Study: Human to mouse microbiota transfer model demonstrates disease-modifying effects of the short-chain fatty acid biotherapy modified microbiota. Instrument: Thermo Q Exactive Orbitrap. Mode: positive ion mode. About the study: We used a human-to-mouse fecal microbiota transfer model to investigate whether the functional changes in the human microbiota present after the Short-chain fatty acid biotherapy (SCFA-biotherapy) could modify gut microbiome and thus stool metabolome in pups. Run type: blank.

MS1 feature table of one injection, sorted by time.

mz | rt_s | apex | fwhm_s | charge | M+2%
365.207 | 448 | 2.1e5 | 62 | - | -
340.226 | 448 | 1.2e5 | 6 | - | -
137.071 | 448 | 1.0e5 | 40 | - | -
297.914 | 448 | 8.7e4 | 56 | - | -
274.165 | 449 | 1.3e5 | 4 | - | -
147.960 | 449 | 1.3e5 | 39 | - | -
324.217 | 449 | 8.7e4 | 7 | - | -
614.421 | 449 | 8.6e4 | 6 | - | -
113.108 | 450 | 1.8e5 | 46 | - | -
360.181 | 450 | 1.7e5 | 37 | - | -
498.343 | 450 | 1.1e5 | 17 | - | -
229.191 | 450 | 1.1e5 | 10 | - | -
209.154 | 450 | 8.7e4 | 7 | - | -
415.224 | 451 | 2.3e5 | 4 | - | -
158.118 | 451 | 1.9e5 | 6 | - | -
243.207 | 451 | 1.7e5 | 23 | - | -
262.144 | 451 | 1.6e5 | 5 | - | -
292.877 | 451 | 1.3e5 | 96 | - | -
288.145 | 451 | 1.2e5 | 11 | - | -
393.312 | 451 | 1.2e5 | 26 | - | -
128.082 | 452 | 3.4e5 | 12 | - | -
142.098 | 452 | 2.1e5 | 11 | - | -
98.071 | 452 | 3.0e5 | 8 | - | -
153.114 | 452 | 2.9e5 | 5 | - | -
115.087 | 452 | 2.9e5 | 12 | - | -
97.076 | 452 | 2.8e5 | 3 | - | -
154.098 | 452 | 1.8e5 | 4 | - | -
142.087 | 453 | 2.7e5 | 11 | - | -
139.123 | 453 | 2.4e5 | 19 | - | -
238.144 | 453 | 2.2e5 | 8 | - | -
117.066 | 453 | 2.1e5 | 6 | - | -
405.200 | 454 | 3.3e5 | 13 | - | -
103.956 | 455 | 3.7e5 | 8 | - | -
494.286 | 463 | 2.5e5 | 3 | - | -
144.139 | 463 | 2.4e5 | 14 | - | -
339.265 | 463 | 3.1e5 | 40 | - | -
122.068 | 463 | 1.7e5 | 14 | - | -
193.096 | 463 | 1.7e5 | 76 | - | -
217.155 | 463 | 1.2e5 | 6 | - | -
199.145 | 464 | 2.6e5 | 28 | - | -
99.055 | 464 | 8.2e4 | 23 | - | -
150.055 | 465 | 1.5e5 | 42 | - | -
254.103 | 465 | 1.5e5 | 67 | - | -
250.189 | 465 | 1.3e5 | 4 | - | -
145.076 | 465 | 1.1e5 | 11 | - | -
214.181 | 465 | 9.2e4 | 8 | - | -
360.182 | 467 | 1.1e5 | 17 | - | -
138.055 | 468 | 1.2e5 | 23 | - | -
162.113 | 468 | 1.1e5 | 10 | - | -
168.066 | 469 | 1.3e5 | 12 | - | -
121.040 | 470 | 3.2e5 | 16 | - | -
140.082 | 471 | 3.7e5 | 5 | - | -
126.067 | 471 | 2.4e5 | 4 | - | -
110.071 | 471 | 2.3e5 | 4 | - | -
117.066 | 471 | 2.2e5 | 7 | - | -
122.072 | 471 | 2.1e5 | 5 | - | -
136.087 | 471 | 2.0e5 | 8 | - | -
125.071 | 471 | 1.5e5 | 9 | - | -
166.097 | 471 | 1.5e5 | 20 | - | -
176.093 | 471 | 1.2e5 | 19 | - | -
206.103 | 471 | 1.2e5 | 14 | - | -
138.067 | 471 | 1.1e5 | 6 | - | -
141.066 | 471 | 1.0e5 | 19 | - | -
231.135 | 471 | 8.9e4 | 7 | - | -
168.114 | 471 | 8.9e4 | 17 | - | -
229.118 | 471 | 8.6e4 | 6 | - | -
340.204 | 472 | 1.5e5 | 7 | - | -
216.160 | 472 | 8.9e4 | 14 | - | -
250.892 | 473 | 2.3e5 | 106 | - | -
401.248 | 473 | 1.1e5 | 46 | - | -
542.858 | 473 | 1.0e5 | 22 | - | -
160.097 | 474 | 2.4e5 | 29 | - | -
418.291 | 474 | 1.2e5 | 44 | - | -
161.071 | 474 | 8.9e4 | 12 | - | -
476.329 | 474 | 8.7e4 | 17 | - | -
193.134 | 475 | 1.2e5 | 41 | - | -
131.057 | 475 | 1.2e5 | 15 | - | -
159.150 | 475 | 1.1e5 | 14 | - | -
117.139 | 475 | 1.0e5 | 35 | - | -
156.991 | 475 | 1.0e5 | 16 | - | -
551.137 | 475 | 8.9e4 | 6 | - | -
454.381 | 475 | 8.3e4 | 10 | - | -
226.083 | 476 | 3.9e5 | 86 | - | -
654.830 | 476 | 8.4e4 | 20 | - | -
170.141 | 476 | 8.3e4 | 22 | - | -
156.066 | 477 | 3.5e5 | 292 | - | -
188.071 | 477 | 1.8e5 | 43 | - | -
342.134 | 477 | 1.7e5 | 20 | - | -
215.176 | 477 | 8.9e4 | 26 | - | -
232.170 | 478 | 1.8e5 | 45 | - | -
340.338 | 478 | 1.5e5 | 6 | - | -
179.107 | 478 | 9.8e4 | 17 | - | -
285.190 | 479 | 1.3e5 | 44 | - | -
520.135 | 479 | 1.0e5 | 13 | - | -
138.115 | 480 | 2.6e5 | 9 | - | -
88.076 | 480 | 2.5e5 | 37 | - | -
102.034 | 480 | 1.0e5 | 10 | - | -
210.124 | 481 | 8.5e4 | 18 | - | -
159.113 | 481 | 8.4e4 | 6 | - | -
98.071 | 482 | 1.4e5 | 5 | - | -
158.092 | 482 | 8.7e4 | 15 | - | -
240.133 | 482 | 8.3e4 | 7 | - | -
383.170 | 483 | 1.8e5 | 19 | - | -
262.144 | 483 | 1.3e5 | 27 | - | -
224.113 | 483 | 8.7e4 | 28 | - | -
196.097 | 483 | 8.3e4 | 6 | - | -
340.328 | 484 | 1.3e5 | 7 | - | -
743.350 | 484 | 8.7e4 | 16 | - | -
166.089 | 485 | 2.5e5 | 25 | - | -
436.153 | 485 | 2.5e5 | 16 | - | -
349.767 | 485 | 1.3e5 | 34 | - | -
219.175 | 485 | 1.1e5 | 10 | - | -
447.144 | 485 | 9.1e4 | 14 | - | -
229.155 | 485 | 9.0e4 | 16 | - | -
226.181 | 485 | 8.9e4 | 27 | - | -
216.124 | 485 | 8.7e4 | 7 | - | -
281.692 | 486 | 1.9e5 | 21 | - | -
212.129 | 486 | 1.7e5 | 20 | - | -
290.196 | 486 | 1.3e5 | 23 | - | -
334.873 | 486 | 1.1e5 | 23 | - | -
293.161 | 487 | 2.0e5 | 25 | - | -
659.368 | 487 | 1.9e5 | 19 | - | -
425.161 | 487 | 1.5e5 | 15 | - | -
660.462 | 487 | 1.4e5 | 11 | - | -
509.144 | 487 | 1.3e5 | 11 | - | -
203.140 | 487 | 8.5e4 | 34 | - | -
212.063 | 488 | 1.7e5 | 11 | - | -
467.152 | 488 | 1.6e5 | 16 | - | -
615.301 | 488 | 1.5e5 | 16 | - | -
679.385 | 488 | 1.3e5 | 10 | - | -
436.655 | 488 | 1.1e5 | 23 | - | -
562.126 | 488 | 1.0e5 | 11 | - | -
722.367 | 488 | 2.2e5 | 8 | - | -
637.889 | 488 | 1.4e5 | 7 | - | -
677.379 | 488 | 1.3e5 | 21 | - | -
212.068 | 488 | 1.3e5 | 18 | - | -
489.135 | 488 | 1.2e5 | 31 | - | -
619.409 | 488 | 1.1e5 | 23 | - | -
171.121 | 488 | 9.7e4 | 11 | - | -
153.850 | 488 | 8.8e4 | 19 | - | -
271.061 | 488 | 8.2e4 | 9 | - | -
428.277 | 489 | 2.1e5 | 43 | - | -
653.360 | 489 | 2.1e5 | 14 | - | -
721.369 | 489 | 1.6e5 | 23 | - | -
435.732 | 489 | 1.6e5 | 12 | - | -
348.258 | 489 | 1.2e5 | 25 | - | -
198.124 | 489 | 1.2e5 | 166 | - | -
284.222 | 489 | 9.5e4 | 20 | - | -
478.144 | 490 | 1.2e5 | 15 | - | -
848.475 | 490 | 9.8e4 | 5 | - | -
195.114 | 490 | 9.4e4 | 35 | - | -
100.112 | 491 | 1.9e5 | 6 | - | -
805.351 | 491 | 1.2e5 | 8 | - | -
394.162 | 491 | 1.1e5 | 32 | - | -
445.165 | 491 | 1.0e5 | 19 | - | -
615.486 | 491 | 9.3e4 | 8 | - | -
230.103 | 491 | 8.4e4 | 9 | - | -
275.224 | 492 | 4.2e5 | 71 | - | -
235.081 | 492 | 2.4e5 | 25 | - | -
252.049 | 492 | 9.8e4 | 14 | - | -
357.283 | 492 | 9.4e4 | 32 | - | -
103.050 | 493 | 3.9e5 | 10 | - | -
340.227 | 493 | 1.9e5 | 11 | - | -
615.509 | 493 | 1.7e5 | 10 | - | -
342.266 | 493 | 1.2e5 | 10 | - | -
212.176 | 493 | 9.1e4 | 32 | - | -
604.117 | 493 | 8.8e4 | 7 | - | -
520.136 | 495 | 1.6e5 | 8 | - | -
201.103 | 495 | 1.3e5 | 100 | - | -
227.140 | 495 | 1.1e5 | 20 | - | -
159.113 | 495 | 1.1e5 | 8 | - | -
531.126 | 495 | 1.1e5 | 17 | - | -
509.145 | 495 | 1.0e5 | 6 | - | -
394.191 | 496 | 1.4e5 | 4 | - | -
119.090 | 496 | 1.0e5 | 74 | - | -
225.197 | 497 | 1.5e5 | 61 | - | -
356.857 | 497 | 1.1e5 | 10 | - | -
236.182 | 497 | 9.0e4 | 8 | - | -
174.161 | 497 | 8.8e4 | 10 | - | -
383.218 | 498 | 3.3e5 | 139 | - | -
230.159 | 498 | 1.3e5 | 39 | - | -
357.145 | 498 | 1.2e5 | 116 | - | -
202.069 | 498 | 1.1e5 | 5 | - | -
415.187 | 498 | 1.1e5 | 15 | - | -
315.182 | 498 | 9.6e4 | 34 | - | -
209.155 | 498 | 9.4e4 | 9 | - | -
635.118 | 498 | 9.2e4 | 9 | - | -
495.297 | 499 | 3.7e5 | 171 | - | -
360.182 | 499 | 8.6e4 | 17 | - | -
698.544 | 499 | 8.4e4 | 25 | - | -
95.061 | 500 | 4.0e5 | 18 | - | -
220.119 | 500 | 3.7e5 | 8 | - | -
103.087 | 500 | 3.3e5 | 6 | - | -
127.087 | 500 | 3.1e5 | 7 | - | -
125.071 | 500 | 3.1e5 | 8 | - | -
166.097 | 500 | 3.0e5 | 4 | - | -
349.265 | 500 | 2.8e5 | 60 | - | -
143.082 | 500 | 2.8e5 | 10 | - | -
256.129 | 500 | 2.7e5 | 44 | - | -
234.134 | 500 | 2.7e5 | 19 | - | -
